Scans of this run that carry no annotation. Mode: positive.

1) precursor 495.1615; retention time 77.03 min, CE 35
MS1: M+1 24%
395.213 100; 396.243 42; 205.017 17; 187.148 12; 185.083 11; 451.267 9; 160.954 6; 373.133 5; 452.230 5; 206.129 5; 165.045 5

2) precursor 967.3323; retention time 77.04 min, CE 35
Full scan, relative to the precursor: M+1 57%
496.248 100; 495.123 85; 950.601 34; 839.567 20; 761.219 12; 522.639 11; 750.610 10; 821.409 10; 834.744 10; 696.389 9; 356.340 8; 330.349 8; 396.415 8; 477.122 8; 795.476 8; 914.472 8; 831.406 7; 725.688 6; 945.057 6; 386.235 6; 565.504 6; 747.551 5; 938.366 5; 727.388 5; 677.667 5; 865.367 5; 307.900 5; 416.275 5

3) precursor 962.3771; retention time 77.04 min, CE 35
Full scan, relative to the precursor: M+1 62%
945.868 100; 639.106 85; 929.911 68; 573.801 61; 901.773 53; 703.424 47; 751.300 41; 928.672 36; 913.598 35; 754.451 34; 455.447 33; 911.167 33; 619.340 33; 889.528 33; 749.731 31; 704.331 31; 631.210 31; 946.764 30; 947.462 30; 705.182 30; 760.969 29; 928.040 29; 492.125 29; 887.332 28; 737.740 28; 769.651 28; 606.980 27; 675.462 26

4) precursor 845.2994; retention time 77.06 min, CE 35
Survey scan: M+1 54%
827.807 100; 797.394 60; 745.214 37; 697.484 35; 800.134 30; 411.371 30; 828.603 27; 826.968 24; 818.466 24; 745.950 21; 813.989 20; 300.824 19; 406.439 18; 804.534 17; 754.274 17; 687.541 16; 787.724 15; 727.588 15; 636.172 14; 798.559 14; 774.438 13; 449.399 13; 493.382 12; 573.360 12; 778.414 12; 739.676 12; 383.372 12; 474.981 11

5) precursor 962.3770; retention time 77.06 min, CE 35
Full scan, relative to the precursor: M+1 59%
946.457 100; 834.638 80; 945.647 75; 289.252 65; 914.702 55; 745.552 55; 666.305 45; 787.577 45; 844.635 44; 949.482 41; 719.383 39; 436.180 39; 768.560 35; 927.298 35; 932.134 31; 917.865 27; 475.468 25; 478.542 24; 643.043 24; 827.862 23; 920.688 23; 685.625 21; 873.738 21; 843.019 21; 851.738 21; 529.129 21; 703.904 20; 532.586 20

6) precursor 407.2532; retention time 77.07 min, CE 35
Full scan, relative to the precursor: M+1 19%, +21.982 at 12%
379.289 100; 380.411 96; 362.333 65; 363.352 60; 390.374 23; 391.283 13; 347.305 13; 348.343 12; 375.313 8; 376.416 6; 296.172 5; 264.314 4

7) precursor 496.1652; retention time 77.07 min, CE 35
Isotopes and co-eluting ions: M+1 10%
395.164 100; 396.163 82; 205.076 16; 185.124 14; 187.113 12; 452.252 8; 206.160 8; 451.318 8; 188.135 7; 165.112 7; 478.411 6; 186.113 6; 161.186 5; 373.039 5; 374.095 5

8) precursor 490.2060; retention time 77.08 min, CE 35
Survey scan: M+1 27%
445.380 100; 373.729 82; 473.404 58; 275.007 24; 461.246 20; 426.470 20; 431.112 19; 391.373 19; 372.421 13; 476.428 12; 301.203 12; 447.361 12; 403.273 12; 429.358 12; 446.433 11; 327.331 11; 481.933 11; 331.922 10; 474.452 10; 145.110 10; 349.004 10; 182.982 9; 463.114 9; 407.216 9; 271.202 8; 193.153 8; 443.965 8; 370.968 8

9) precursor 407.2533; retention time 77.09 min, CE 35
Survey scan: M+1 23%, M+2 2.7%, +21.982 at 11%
379.310 100; 362.331 51; 380.286 35; 363.326 21; 390.364 16; 347.343 12; 375.315 6; 348.324 5; 391.313 4

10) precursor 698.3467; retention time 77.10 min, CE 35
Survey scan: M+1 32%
551.469 100; 569.450 13; 391.356 9; 623.572 5

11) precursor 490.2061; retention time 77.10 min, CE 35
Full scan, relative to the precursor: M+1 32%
445.339 100; 473.345 80; 374.025 39; 472.452 19; 462.114 14; 275.253 12; 372.851 12; 337.285 11; 481.838 11; 463.116 11; 427.364 10; 166.172 10; 280.300 8; 426.236 8; 438.188 8; 309.275 7; 321.310 7; 459.412 7; 205.115 6; 365.260 6; 456.898 6; 389.258 6; 430.488 6; 433.246 6; 182.961 6; 312.234 5; 333.983 5; 413.105 4

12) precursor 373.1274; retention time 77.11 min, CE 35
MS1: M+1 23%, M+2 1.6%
356.287 100; 341.385 41; 355.283 38; 205.086 35; 234.206 29; 186.993 22; 357.323 20; 324.366 20; 165.002 16; 182.896 13; 314.324 12; 328.332 11; 161.103 11; 188.000 10; 206.107 8; 132.980 8; 327.270 7; 342.284 7; 233.109 6; 279.143 6; 313.331 5; 302.226 5; 184.002 5; 194.136 5; 166.109 5; 282.290 5; 323.259 4; 137.037 4

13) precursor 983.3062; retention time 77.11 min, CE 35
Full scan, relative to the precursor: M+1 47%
966.349 100; 967.366 64; 909.679 50; 661.456 42; 915.540 40; 837.927 40; 855.567 37; 802.095 32; 815.451 31; 583.644 31; 368.305 30; 854.438 27; 929.436 25; 953.780 22; 829.222 20; 472.693 19; 716.411 19; 683.405 18; 786.625 18; 836.243 18; 913.754 17; 710.160 17; 562.234 16; 952.737 16; 924.848 16; 543.540 15; 865.474 15; 500.558 14

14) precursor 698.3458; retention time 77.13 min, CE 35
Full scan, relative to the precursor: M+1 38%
551.441 100; 569.326 12; 391.339 7; 623.453 6

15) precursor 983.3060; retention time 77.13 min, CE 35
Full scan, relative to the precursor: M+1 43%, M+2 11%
966.671 100; 948.941 42; 772.683 39; 939.144 38; 943.437 34; 804.704 32; 967.429 26; 855.447 25; 612.111 25; 910.445 23; 909.700 22; 868.405 22; 845.147 22; 432.454 21; 856.177 19; 661.632 18; 473.305 18; 617.462 18; 481.513 16; 642.637 16; 922.546 15; 657.533 15; 782.508 14; 794.324 13; 752.925 12; 368.273 12; 746.465 12; 750.487 12

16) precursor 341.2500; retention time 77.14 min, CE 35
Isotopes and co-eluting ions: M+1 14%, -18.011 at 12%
323.273 100; 247.273 6

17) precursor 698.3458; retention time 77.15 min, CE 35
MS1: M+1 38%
551.410 100; 552.466 39; 569.308 14; 623.471 5; 570.451 5

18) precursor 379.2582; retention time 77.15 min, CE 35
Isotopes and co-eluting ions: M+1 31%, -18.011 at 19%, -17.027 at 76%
362.297 100; 361.314 30; 347.330 15

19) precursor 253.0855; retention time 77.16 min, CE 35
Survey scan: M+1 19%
151.064 100; 235.278 29; 238.028 17; 174.934 17; 176.888 13; 225.102 13; 217.262 6; 151.917 6; 207.148 6; 179.056 6; 169.125 5; 128.962 5; 251.276 5; 98.913 4; 182.104 4

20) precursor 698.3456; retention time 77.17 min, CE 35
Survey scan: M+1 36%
551.388 100; 552.442 37; 569.293 12; 391.302 8; 623.388 5; 570.339 5

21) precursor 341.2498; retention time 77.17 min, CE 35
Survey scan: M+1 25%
323.261 100; 247.264 6

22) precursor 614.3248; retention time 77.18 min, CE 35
595.393 100; 596.274 84; 597.159 51; 553.354 36; 555.495 35; 578.219 29; 406.349 25; 582.631 24; 605.317 22; 497.227 22; 447.144 21; 462.381 18; 586.753 17; 581.372 16; 395.340 14; 456.359 14; 335.388 14; 433.386 13; 388.302 13; 554.560 13; 485.299 13; 389.807 13; 443.317 12; 567.875 12; 495.084 11; 539.209 11; 285.254 11; 579.464 11

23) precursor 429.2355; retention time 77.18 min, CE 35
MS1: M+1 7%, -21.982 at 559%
401.391 100; 411.401 83; 383.263 59; 369.246 50; 318.384 38; 410.472 32; 346.247 29; 384.346 24; 393.427 19; 379.310 15; 341.386 12; 219.130 10; 397.319 10; 373.219 9; 218.172 9; 353.351 9; 412.431 9; 387.660 8; 159.915 8; 365.382 7; 374.166 7; 191.055 7; 396.299 7; 225.117 7; 269.055 7; 382.369 7; 319.325 6; 385.240 6

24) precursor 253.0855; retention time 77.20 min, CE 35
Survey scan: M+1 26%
150.947 100; 235.123 34; 174.979 20; 177.037 19; 238.173 19; 225.159 17; 207.071 16; 128.964 10; 217.186 8; 98.958 8; 234.107 8; 197.175 8; 195.127 6; 211.192 4

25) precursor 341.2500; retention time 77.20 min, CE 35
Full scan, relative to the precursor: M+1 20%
325.291 100; 307.347 4

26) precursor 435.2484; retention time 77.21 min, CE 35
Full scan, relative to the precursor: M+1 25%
403.292 100; 417.256 5

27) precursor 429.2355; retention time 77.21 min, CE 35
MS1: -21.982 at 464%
401.407 100; 411.352 89; 369.335 58; 383.324 49; 318.325 46; 410.432 38; 346.409 27; 384.196 22; 341.041 21; 412.400 17; 387.413 15; 397.467 15; 183.069 14; 388.427 12; 353.429 12; 363.962 12; 370.289 12; 219.062 11; 385.361 11; 420.052 11; 257.137 11; 364.714 10; 159.922 10; 398.789 9; 203.069 9; 399.464 9; 185.018 8; 285.177 8

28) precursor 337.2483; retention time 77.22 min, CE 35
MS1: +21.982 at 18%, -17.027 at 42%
320.188 100

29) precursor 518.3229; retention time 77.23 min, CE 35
500.407 100; 184.085 38

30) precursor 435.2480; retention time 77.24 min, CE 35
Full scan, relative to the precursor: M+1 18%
403.292 100; 417.312 4

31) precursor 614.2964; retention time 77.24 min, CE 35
596.463 100; 595.485 38; 497.154 18; 583.342 17; 599.571 16; 507.261 16; 597.766 16; 555.394 15; 569.565 14; 567.725 13; 379.776 12; 351.430 12; 323.113 11; 366.351 11; 526.263 11; 554.339 11; 307.173 10; 540.741 10; 452.343 10; 443.033 9; 476.379 9; 553.396 9; 533.335 9; 370.253 9; 488.696 9; 423.152 8; 577.976 8; 403.247 8

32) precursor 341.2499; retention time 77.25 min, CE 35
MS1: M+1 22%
325.298 100

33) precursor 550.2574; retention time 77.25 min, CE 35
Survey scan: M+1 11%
403.369 100; 475.369 8; 421.128 7

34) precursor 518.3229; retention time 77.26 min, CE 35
500.424 100; 184.062 34

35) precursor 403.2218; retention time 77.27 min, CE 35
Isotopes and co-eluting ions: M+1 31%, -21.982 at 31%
386.374 100; 375.290 36; 385.441 22; 274.272 15; 316.232 15; 290.224 13; 340.317 12; 333.294 12; 305.299 11; 283.259 10; 357.342 10; 257.154 9; 358.252 8; 188.052 7; 343.402 7; 289.261 7; 368.330 6; 276.197 5; 307.337 5; 272.295 5; 342.225 5; 229.144 4; 359.290 4

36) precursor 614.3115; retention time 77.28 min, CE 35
596.374 100; 595.300 99; 419.980 53; 400.322 42; 586.738 41; 312.185 38; 364.419 36; 366.689 35; 480.491 33; 523.984 33; 511.809 32; 570.054 31; 415.396 29; 577.870 29; 569.249 29; 335.166 28; 442.177 28; 462.729 26; 448.842 26; 418.436 26; 550.420 25; 307.023 25; 429.210 24; 597.342 24; 484.516 23; 584.687 23; 591.922 23; 472.791 23

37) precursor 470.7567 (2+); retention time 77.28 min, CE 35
461.770 100; 452.237 17; 397.385 15; 453.293 13; 393.640 10; 433.712 8; 406.186 7; 373.411 7; 388.632 4; 396.486 4

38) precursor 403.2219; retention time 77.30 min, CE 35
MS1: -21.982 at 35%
386.297 100; 375.302 28; 385.443 20; 274.180 14; 257.198 12; 316.308 12; 333.291 11; 290.266 11; 340.198 9; 305.258 9; 357.217 9; 188.125 8; 283.282 8; 289.236 7; 358.326 6; 276.237 6; 307.225 6; 368.316 6; 359.433 4; 272.219 4

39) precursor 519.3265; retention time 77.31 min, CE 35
500.422 100; 501.438 86; 184.000 57; 185.121 5

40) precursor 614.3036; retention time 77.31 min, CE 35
596.297 100; 595.353 44; 569.524 26; 462.255 25; 597.362 25; 567.602 21; 400.268 20; 554.685 19; 553.362 17; 487.329 16; 341.956 16; 485.211 16; 600.025 16; 577.674 15; 539.626 14; 335.067 13; 408.446 13; 311.148 12; 541.206 12; 606.393 12; 418.231 12; 509.311 12; 365.255 11; 442.386 11; 490.512 11; 532.046 10; 393.228 9; 319.231 9

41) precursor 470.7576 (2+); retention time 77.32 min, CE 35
461.752 100; 397.304 18; 452.301 11; 453.291 8; 424.391 7; 393.921 7; 406.240 7; 446.216 5; 429.327 5; 462.466 5; 373.110 4

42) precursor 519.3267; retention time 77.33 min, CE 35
500.398 100; 501.496 87; 184.022 48; 185.043 6

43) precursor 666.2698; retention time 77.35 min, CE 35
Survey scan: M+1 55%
591.258 100; 648.385 19; 647.455 12; 349.112 10; 424.197 8; 649.540 6

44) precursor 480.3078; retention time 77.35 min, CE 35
462.422 100; 184.137 33; 461.673 7; 434.263 7; 465.380 6; 463.234 5; 436.445 4

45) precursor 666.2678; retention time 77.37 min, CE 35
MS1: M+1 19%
591.169 100; 647.580 13; 424.256 10; 349.110 9; 648.484 8; 563.099 4

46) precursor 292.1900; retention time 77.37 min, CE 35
275.137 100; 148.107 65; 133.059 22; 259.287 19; 258.264 6; 108.995 4

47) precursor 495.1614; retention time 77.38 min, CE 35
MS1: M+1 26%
395.215 100; 187.026 13; 476.273 12; 205.044 11; 185.125 10; 477.344 9; 451.208 7

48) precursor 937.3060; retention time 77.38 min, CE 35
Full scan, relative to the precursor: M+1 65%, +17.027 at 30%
918.726 100; 758.502 52; 759.631 42; 611.509 36; 919.695 28; 630.438 28; 691.522 27; 856.008 25; 921.618 25; 486.499 25; 823.826 24; 817.221 23; 866.601 23; 893.810 23; 762.644 21; 798.569 21; 900.406 19; 538.373 18; 445.470 16; 513.470 16; 875.085 16; 802.243 15; 734.930 15; 745.296 14; 896.733 14; 816.133 14; 563.004 13; 722.420 13

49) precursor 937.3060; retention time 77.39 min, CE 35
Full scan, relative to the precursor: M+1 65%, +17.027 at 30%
800.211 100; 874.754 58; 920.444 58; 858.578 45; 517.721 43; 365.094 40; 576.792 34; 660.441 33; 895.783 33; 894.657 33; 772.382 32; 906.249 31; 864.991 31; 709.650 29; 740.189 29; 901.771 29; 809.751 29; 749.395 26; 633.452 26; 736.493 26; 634.826 24; 661.751 24; 921.772 24; 492.557 23; 879.289 22; 758.558 22; 308.947 22; 717.329 22

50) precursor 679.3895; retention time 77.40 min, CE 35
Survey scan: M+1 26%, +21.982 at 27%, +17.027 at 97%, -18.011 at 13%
661.541 100; 660.692 69; 645.880 41; 361.122 28; 501.601 28; 519.678 26; 651.764 24; 482.373 22; 550.419 22; 618.449 22; 626.605 21; 589.094 20; 563.389 18; 572.351 18; 619.572 18; 447.379 18; 647.587 18; 271.168 17; 643.375 17; 635.569 16; 575.678 16; 405.238 16; 397.688 15; 557.352 15; 552.560 14; 420.042 14; 485.236 14; 448.512 14

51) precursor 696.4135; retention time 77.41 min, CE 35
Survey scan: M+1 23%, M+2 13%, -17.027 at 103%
678.502 100; 549.594 84; 567.360 42; 234.063 40; 677.561 37; 622.948 36; 548.749 30; 389.442 30; 652.047 26; 541.360 25; 664.619 22; 564.892 22; 621.254 21; 614.926 20; 525.569 19; 394.213 18; 611.689 17; 537.796 16; 631.662 16; 635.598 15; 673.731 14; 453.446 14; 464.277 13; 400.320 13; 319.184 13; 481.203 13; 237.234 12; 566.496 12

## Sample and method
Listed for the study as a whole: Petroselinum crispum, blank sample
Mass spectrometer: LTQ-FT (Thermo Fisher Scientific)
This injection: cultivar: Paramount; organism: Petroselinum crispum; treatment: cultivation shelf grown; tissue: root
Study: LC-MS analysis of parsley
